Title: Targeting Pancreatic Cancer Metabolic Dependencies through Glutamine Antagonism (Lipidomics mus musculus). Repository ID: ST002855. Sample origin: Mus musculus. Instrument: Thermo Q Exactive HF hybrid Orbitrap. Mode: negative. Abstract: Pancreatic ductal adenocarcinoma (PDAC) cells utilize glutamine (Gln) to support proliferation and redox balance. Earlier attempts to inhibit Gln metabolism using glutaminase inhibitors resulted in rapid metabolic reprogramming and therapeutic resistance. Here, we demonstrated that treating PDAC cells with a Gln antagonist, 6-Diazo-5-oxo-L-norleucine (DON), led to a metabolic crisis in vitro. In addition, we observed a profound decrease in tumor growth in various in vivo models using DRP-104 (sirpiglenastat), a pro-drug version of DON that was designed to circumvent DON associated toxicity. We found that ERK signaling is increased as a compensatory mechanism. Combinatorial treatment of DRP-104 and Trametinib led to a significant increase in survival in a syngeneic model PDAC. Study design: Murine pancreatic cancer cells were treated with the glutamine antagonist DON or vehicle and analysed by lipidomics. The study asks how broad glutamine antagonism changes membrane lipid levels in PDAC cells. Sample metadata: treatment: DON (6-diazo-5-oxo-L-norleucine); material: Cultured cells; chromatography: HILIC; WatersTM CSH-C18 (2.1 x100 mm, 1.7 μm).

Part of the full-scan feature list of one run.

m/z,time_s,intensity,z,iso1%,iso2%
387.276,184,1.8e4,1,23,-
449.192,184,1.2e4,1,35,-
381.205,186,3.2e4,1,24,-
384.180,186,2.7e4,1,25,-
357.161,186,1.2e4,-,-,-
446.385,186,1.1e4,1,27,-
463.208,186,8.5e3,1,34,-
531.196,186,6.5e3,-,-,-
695.313,187,1.4e4,1,38,-
526.352,188,3.6e4,1,31,4
478.390,188,1.3e4,1,33,-
608.355,188,1.0e4,1,36,-
698.288,188,6.7e3,-,-,-
413.247,189,3.5e4,1,27,33
423.276,189,3.3e4,1,29,-
466.330,189,1.4e4,1,29,-
622.371,189,8.8e3,-,-,-
564.368,189,7.3e3,-,-,-
518.287,192,8.8e3,-,-,-
481.300,193,9.5e3,1,30,-
552.368,196,2.3e4,1,39,-
463.307,196,2.0e4,1,24,-
439.262,196,8.6e3,-,-,-
492.346,196,8.6e3,1,21,-
634.371,196,7.8e3,1,34,-
449.291,196,7.5e3,-,-,-
614.405,196,7.2e3,-,-,-
648.387,196,5.8e3,1,21,-
435.291,197,3.6e4,1,31,-
413.291,199,2.1e4,1,30,-
520.302,199,1.5e4,1,26,-
506.287,199,6.2e3,-,-,-
523.277,199,6.1e3,-,-,-
462.299,200,3.0e4,-,-,-
425.291,201,7.1e3,1,29,-
427.264,201,6.4e3,-,-,-
421.318,202,7.9e3,-,-,-
546.318,205,1.4e4,1,25,-
504.204,206,4.6e4,1,32,9
463.289,206,1.2e4,-,-,-
